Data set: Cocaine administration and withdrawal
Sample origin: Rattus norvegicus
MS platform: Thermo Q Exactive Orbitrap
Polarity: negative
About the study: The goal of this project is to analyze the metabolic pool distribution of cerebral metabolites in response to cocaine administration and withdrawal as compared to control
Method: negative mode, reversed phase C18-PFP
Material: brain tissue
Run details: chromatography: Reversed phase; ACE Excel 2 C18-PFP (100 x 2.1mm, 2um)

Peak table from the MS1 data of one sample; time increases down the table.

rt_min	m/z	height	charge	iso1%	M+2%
5.62	635.5	7.8e4	-	-	-
5.62	648.7	6.5e4	-	-	-
5.64	798.0	6.0e4	1	49	-
5.65	889.0	1.1e5	-	-	-
5.65	883.6	6.6e4	1	51	25
5.65	886.8	5.1e4	-	-	-
5.65	309.3	6.0e5	1	21	5
5.67	478.3	1.6e5	1	27	-
5.69	452.4	7.9e4	1	36	-
5.69	554.1	6.3e4	1	30	-
5.69	568.0	4.9e4	1	38	16
5.69	896.6	3.8e4	-	-	-
5.70	810.6	4.7e4	-	-	-
5.73	874.4	1.2e5	-	-	-
5.73	297.3	9.3e4	1	28	-
5.74	478.4	9.3e5	1	23	5
5.74	561.8	6.8e4	1	24	-
5.74	299.3	4.3e4	-	-	-
5.75	445.4	1.1e5	-	-	-
5.75	604.1	5.5e4	1	53	-
5.76	345.3	2.4e5	-	-	-
5.76	336.4	4.2e4	1	33	-
5.76	773.7	4.1e4	1	72	-
5.77	860.6	7.8e4	1	47	-
5.78	594.0	8.2e4	1	32	9
5.78	580.1	8.1e4	1	36	-
5.79	389.2	2.2e5	1	24	8
5.79	859.5	1.5e5	-	-	-
5.79	301.3	8.8e4	1	24	-
5.80	897.1	4.9e4	-	-	-
5.81	889.2	1.2e5	-	-	-
5.81	459.4	4.1e4	1	36	-
5.83	350.7	6.3e4	1	29	-
5.83	277.3	2.4e5	1	21	-
5.83	888.3	8.5e4	-	-	-
5.83	365.2	7.9e4	1	23	-
5.83	890.2	6.2e4	-	-	-
5.83	831.7	5.6e4	-	-	-
5.83	394.7	4.8e4	-	-	-
5.84	259.3	5.5e4	1	18	-
5.85	645.8	7.7e4	-	-	-
5.86	876.4	1.4e5	-	-	-
5.86	887.2	9.4e4	-	-	-
5.86	645.5	5.0e4	-	-	-
5.86	894.8	3.8e4	-	-	-
5.89	311.3	5.2e5	1	21	3
5.89	875.3	2.5e5	-	-	-
5.90	631.6	1.1e5	-	-	-
5.90	401.0	4.9e4	1	28	-
5.91	253.3	2.3e5	1	18	-
5.91	370.8	6.7e4	1	20	11
5.91	356.9	3.9e4	1	20	-
5.91	327.0	4.4e4	1	27	-
5.92	632.6	5.0e4	-	-	-
5.94	630.8	5.9e4	-	-	-
5.94	556.2	5.4e4	1	29	-
5.95	570.1	6.3e4	1	27	-
5.95	415.2	4.9e4	1	29	-
5.96	480.4	4.1e5	1	33	6
5.96	367.4	8.1e4	1	35	-
5.96	279.3	5.8e4	-	-	-
5.97	862.4	3.6e4	-	-	-
5.97	965.7	7.2e4	1	40	-
5.98	965.2	9.0e4	1	44	-
5.99	303.3	2.4e5	1	19	-
5.99	391.2	2.2e5	1	30	12
5.99	285.2	1.7e5	1	25	5
5.99	377.1	7.2e4	1	23	-
5.99	420.7	7.0e4	1	37	-
5.99	965.0	5.4e4	-	-	-
5.99	409.0	5.0e4	1	39	-
6.02	659.6	1.2e5	1	62	24
6.02	582.1	1.4e5	1	28	10
6.02	596.1	1.3e5	1	29	10
6.03	279.3	5.7e5	1	18	-
6.03	396.9	2.2e5	1	23	-
6.03	396.0	4.6e4	-	-	-
6.04	352.9	1.9e5	1	22	4
6.04	352.2	4.3e4	-	-	-
6.09	417.3	6.3e4	1	29	-
6.09	446.5	4.2e4	-	-	-
6.11	740.5	7.8e4	1	50	-
6.11	645.7	7.4e4	-	-	-
6.13	902.3	4.7e4	-	-	-
6.14	824.0	3.7e4	1	51	-
6.15	936.0	3.9e4	1	41	-
6.16	925.3	8.7e4	1	41	13
6.18	924.9	5.2e4	-	-	-
6.18	409.4	1.6e5	1	33	10
6.18	801.2	5.7e4	1	41	-
6.19	716.5	2.8e5	1	55	17
6.21	863.6	5.2e4	1	59	15
6.21	887.2	3.9e4	-	-	-
6.22	800.1	1.2e5	-	-	-
6.22	872.8	5.6e4	-	-	-
6.22	792.3	5.0e4	1	57	-
6.22	687.6	4.3e4	1	60	23
6.23	536.6	2.8e5	1	33	11
6.25	281.3	4.7e4	1	20	-
6.28	400.9	5.3e4	-	-	-
